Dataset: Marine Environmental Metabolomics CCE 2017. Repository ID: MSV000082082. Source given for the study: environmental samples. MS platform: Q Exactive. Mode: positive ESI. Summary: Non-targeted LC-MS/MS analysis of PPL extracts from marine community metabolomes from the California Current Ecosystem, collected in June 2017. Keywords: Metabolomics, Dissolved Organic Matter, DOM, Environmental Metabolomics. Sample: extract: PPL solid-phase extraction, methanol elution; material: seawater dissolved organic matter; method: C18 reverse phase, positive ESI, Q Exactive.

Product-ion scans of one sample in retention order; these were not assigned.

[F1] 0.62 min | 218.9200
* 80.9480 -> 0.20
* 82.9450 -> 1.00
* 90.9767 -> 0.24

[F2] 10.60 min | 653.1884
* 121.0674 -> 0.04
* 184.0730 -> 0.07
* 218.0084 -> 0.04
* 421.2357 -> 0.06
* 455.2527 -> 0.05
* 547.1631 -> 0.09
* 564.5485 -> 0.05
* 576.1667 -> 0.72
* 577.1679 -> 0.07
* 593.1688 -> 1.00
* 635.1777 -> 0.07

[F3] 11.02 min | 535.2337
* 435.2568 -> 0.05
* 447.2189 -> 0.05
* 489.2286 -> 0.17
* 502.1989 -> 0.09
* 517.2231 -> 0.82
* 535.2377 -> 1.00

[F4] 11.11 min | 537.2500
* 281.2948 -> 0.30
* 282.2789 -> 0.99
* 299.3052 -> 0.21
* 409.2377 -> 0.04
* 509.2545 -> 0.13
* 537.2498 -> 1.00

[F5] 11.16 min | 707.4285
* 113.0961 -> 0.10
* 327.0765 -> 0.06
* 383.1435 -> 0.19
* 384.1451 -> 0.22
* 439.2029 -> 0.34
* 440.2061 -> 0.47
* 495.2667 -> 0.38
* 496.2695 -> 1.00
* 551.3256 -> 0.14
* 552.3331 -> 0.43
* 607.3955 -> 0.05
* 608.3932 -> 0.49
* 619.3770 -> 0.05
* 664.4592 -> 0.34

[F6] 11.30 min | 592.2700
* 229.7435 -> 0.02
* 275.8016 -> 0.02
* 325.7516 -> 0.03
* 459.2179 -> 0.23
* 460.2218 -> 0.05
* 461.0355 -> 0.03
* 532.2426 -> 0.23
* 533.2587 -> 0.22
* 592.2650 -> 1.00

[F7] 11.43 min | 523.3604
* 197.0814 -> 0.04
* 211.2567 -> 0.02
* 254.7974 -> 0.02
* 307.9182 -> 0.02
* 376.3391 -> 0.02
* 450.2291 -> 0.03
* 479.2699 -> 0.19
* 505.2532 -> 0.04
* 523.3598 -> 1.00

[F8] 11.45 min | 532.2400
* 461.1958 -> 0.03
* 475.2098 -> 0.06
* 476.2180 -> 0.12
* 487.2572 -> 0.03
* 489.2262 -> 0.08
* 499.2127 -> 0.11
* 504.2472 -> 0.54
* 514.2347 -> 0.44
* 515.2471 -> 0.04
* 532.2446 -> 1.00

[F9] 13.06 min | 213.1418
* 113.0167 -> 0.02
* 129.0479 -> 0.22
* 131.0273 -> 0.05
* 145.0429 -> 0.35
* 147.0221 -> 0.04
* 179.0999 -> 0.07
* 195.1313 -> 0.22
* 197.1106 -> 0.11
* 213.1419 -> 1.00

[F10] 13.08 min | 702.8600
* 90.9767 -> 0.31
* 158.9642 -> 0.45
* 226.9518 -> 1.00
* 294.9385 -> 0.05
* 362.9266 -> 0.21
* 430.9139 -> 0.05
